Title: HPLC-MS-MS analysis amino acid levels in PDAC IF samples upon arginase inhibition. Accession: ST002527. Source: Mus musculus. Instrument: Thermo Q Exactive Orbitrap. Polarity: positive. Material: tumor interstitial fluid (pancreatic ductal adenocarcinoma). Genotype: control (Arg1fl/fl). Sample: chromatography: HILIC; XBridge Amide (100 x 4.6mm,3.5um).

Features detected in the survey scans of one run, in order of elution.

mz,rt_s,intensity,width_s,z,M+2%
353.2317,384,6.8e5,7,1,-
286.2010,384,5.8e5,7,1,-
332.2427,384,4.2e5,6,1,-
388.2687,384,3.5e5,7,1,-
153.0900,384,3.0e5,25,-,-
409.1979,384,2.7e5,7,1,-
158.0123,384,1.9e5,27,-,-
239.1751,384,1.8e5,7,-,-
335.2212,384,1.2e5,9,-,-
393.2246,384,8.9e4,9,-,-
494.8105,384,8.0e4,9,-,-
226.0475,384,7.1e4,20,-,-
263.0314,384,6.6e4,10,-,-
420.1921,384,6.4e4,10,-,-
245.0994,384,5.8e4,9,-,-
317.2104,384,5.2e4,6,-,-
224.0876,384,5.1e4,19,-,-
121.0505,384,4.9e4,10,-,-
483.2622,384,4.4e4,10,-,-
309.1297,384,4.2e4,6,-,-
210.1963,384,3.8e4,11,-,-
304.0076,384,3.2e4,9,-,-
314.2684,384,2.9e4,14,-,-
114.0549,384,2.7e4,48,-,-
95.0603,385,5.9e5,43,-,-
240.0653,385,2.6e5,17,1,-
185.0211,385,2.4e5,27,-,-
206.0772,385,2.2e5,19,-,-
218.0334,385,2.2e5,17,-,-
163.1327,385,2.1e5,22,-,-
339.0169,385,1.8e5,17,-,-
476.2279,385,1.3e5,7,1,-
418.1754,385,1.0e5,9,1,-
98.9747,385,8.8e4,7,-,-
315.1336,385,8.6e4,9,-,-
423.1530,385,8.5e4,6,-,-
372.2849,385,8.2e4,7,-,-
456.1322,385,8.1e4,7,-,-
339.2749,385,7.6e4,10,-,-
247.1075,385,7.2e4,7,-,-
182.0257,385,7.0e4,30,-,-
181.0365,385,5.9e4,22,-,-
215.9314,385,4.7e4,46,-,-
180.1591,385,4.7e4,23,-,-
167.0735,385,4.5e4,10,-,-
161.9925,385,4.4e4,17,-,-
274.2011,385,4.1e4,7,-,-
261.0734,385,4.1e4,7,-,-
458.7827,385,3.6e4,7,-,-
212.0707,385,3.5e4,13,-,-
245.0422,385,3.4e4,21,-,-
395.9674,385,3.3e4,10,-,-
344.9834,385,3.1e4,7,-,-
223.0520,385,3.0e4,16,-,-
150.0582,386,3.4e5,11,-,-
188.0140,386,2.5e5,10,1,-
172.0400,386,1.4e5,16,-,-
239.9769,386,9.4e4,21,-,-
208.0634,386,8.8e4,13,-,-
86.0600,386,8.3e4,17,-,-
181.0215,386,7.6e4,19,-,-
429.3172,386,5.4e4,6,-,-
410.3372,386,5.0e4,6,-,-
238.9874,386,3.8e4,17,-,-
256.9732,386,3.8e4,10,-,-
154.1589,386,2.8e4,6,-,-
208.1112,388,2.7e5,9,-,-
265.1787,388,2.0e5,6,-,-
284.9719,388,5.4e4,9,-,-
121.9695,388,3.1e4,10,-,-
110.0600,388,2.7e4,13,-,-
278.9552,389,6.5e5,10,-,-
218.9430,389,5.7e5,11,-,-
196.9521,389,4.9e5,14,-,-
294.9288,389,4.4e5,11,-,-
202.9691,389,4.3e5,11,-,-
203.1501,389,3.9e5,10,1,-
145.0971,389,2.5e5,10,-,-
234.9168,389,2.4e5,10,-,-
297.9907,389,2.1e5,20,-,-
262.9818,389,2.0e5,10,-,-
183.0613,389,1.7e5,24,-,-
186.9953,389,1.7e5,9,-,-
376.9317,389,1.1e5,10,-,-
360.9576,389,9.9e4,9,-,-
220.9412,389,9.4e4,13,-,-
354.9409,389,9.4e4,11,-,-
300.9458,389,8.0e4,11,-,-
254.9108,389,7.4e4,13,-,-
197.9603,389,6.6e4,14,-,-
206.0273,389,5.8e4,19,-,-
338.9668,389,5.8e4,13,-,-
316.9198,389,5.7e4,7,-,-
140.1434,389,5.7e4,10,-,-
323.0394,389,5.6e4,14,-,-
137.9434,389,5.5e4,14,-,-
254.9608,389,4.9e4,16,-,-
280.9534,389,4.9e4,7,-,-
379.9927,389,4.8e4,16,-,-
436.9439,389,4.7e4,9,-,-
392.9059,389,4.7e4,11,-,-
186.1122,389,3.2e4,32,-,-
139.9878,389,3.1e4,20,-,-
232.9135,389,2.9e4,13,-,-
358.0116,389,2.8e4,10,-,-
198.9888,389,2.7e4,29,-,-
154.1225,391,6.7e5,10,1,-
172.1467,391,5.7e5,9,1,-
200.9965,391,1.7e5,95,-,-
184.1806,391,1.4e5,36,-,-
426.3207,391,1.3e5,7,-,-
153.1384,391,9.2e4,9,-,-
136.1120,391,8.8e4,13,-,-
146.1579,391,5.1e4,19,-,-
236.9150,391,5.0e4,10,-,-
270.8846,391,4.5e4,27,-,-
200.0044,391,3.9e4,34,-,-
204.0157,391,3.8e4,10,-,-
176.8750,391,3.4e4,6,-,-
111.0440,391,3.1e4,6,-,-
240.0151,391,3.1e4,7,-,-
198.9503,391,2.9e4,17,-,-
143.9945,391,2.8e4,17,-,-
417.0832,392,1.0e5,7,-,-
380.2554,392,8.2e4,9,-,-
142.1590,392,6.5e4,7,-,-
478.1966,392,6.3e4,10,-,-
83.0629,392,6.3e4,29,-,-
314.2430,392,5.2e4,7,-,-
230.9163,392,3.5e4,52,-,-
248.8374,392,3.1e4,19,-,-
216.9662,392,2.8e4,16,-,-
154.0973,394,4.2e5,9,-,-
379.1274,394,4.1e5,7,1,-
217.0161,394,1.7e5,14,-,-
396.1541,394,1.4e5,9,-,-
232.9400,394,8.3e4,17,-,-
321.1303,394,7.0e4,17,-,-
362.2531,394,5.6e4,9,-,-
409.1827,394,5.4e4,26,-,-
249.9221,394,5.0e4,16,-,-
179.0352,394,4.4e4,20,-,-
497.2344,394,2.8e4,9,-,-
167.0791,395,6.2e5,10,-,-
184.0565,395,5.1e5,17,-,-
236.0219,395,3.1e5,11,-,-
139.0177,395,2.2e5,43,-,-
188.1755,395,1.4e5,28,-,-
267.2065,395,1.4e5,7,-,-
98.9748,395,9.5e4,26,-,-
225.0830,395,9.3e4,19,-,-
217.1043,395,9.1e4,14,-,-
179.0080,395,8.7e4,9,-,-
264.1013,395,8.5e4,6,-,-
288.1776,395,8.2e4,10,-,-
384.3940,395,7.8e4,9,-,-
175.9894,395,7.6e4,14,-,-
365.1565,395,7.2e4,20,-,-
177.0182,395,6.8e4,16,-,-
356.3625,395,6.7e4,7,-,-
319.0707,395,6.6e4,7,-,-
186.0540,395,6.5e4,17,-,-
185.0512,395,6.5e4,10,-,-
80.9931,395,6.3e4,36,-,-
194.9820,395,5.7e4,9,-,-
219.0132,395,5.5e4,11,-,-
251.9193,395,4.7e4,13,-,-
259.0710,395,4.4e4,13,-,-
291.0486,395,4.3e4,6,-,-
153.2090,395,3.8e4,7,-,-
245.0534,395,3.7e4,11,-,-
196.9922,395,3.7e4,9,-,-
257.0248,395,3.5e4,7,-,-
198.0531,395,3.5e4,14,-,-
284.1850,395,3.3e4,14,-,-
248.1633,395,3.3e4,14,-,-
234.9373,395,3.2e4,14,-,-
223.2730,396,6.7e5,27,1,-
211.2731,396,6.3e5,11,1,-
159.0074,396,5.2e5,14,-,-
260.0664,396,5.2e5,10,1,-
109.5316,396,3.2e5,7,-,-
150.1276,396,2.7e5,7,-,-
262.1058,396,2.5e5,7,-,-
81.9878,396,2.3e5,49,-,-
319.1633,396,2.2e5,7,-,-
147.1622,396,2.2e5,14,-,-
218.0445,396,2.1e5,16,-,-
298.1411,396,2.1e5,7,-,-
240.0030,396,1.9e5,7,-,-
262.2010,396,1.9e5,9,-,-
119.0345,396,1.8e5,7,-,-
255.9770,396,1.5e5,9,-,-
154.2152,396,1.5e5,13,-,-
194.9954,396,1.4e5,13,-,-
100.5263,396,1.4e5,7,-,-
132.0500,396,1.3e5,7,-,-
282.1673,396,1.3e5,7,-,-
204.0269,396,1.2e5,14,-,-
170.0923,396,1.2e5,7,-,-
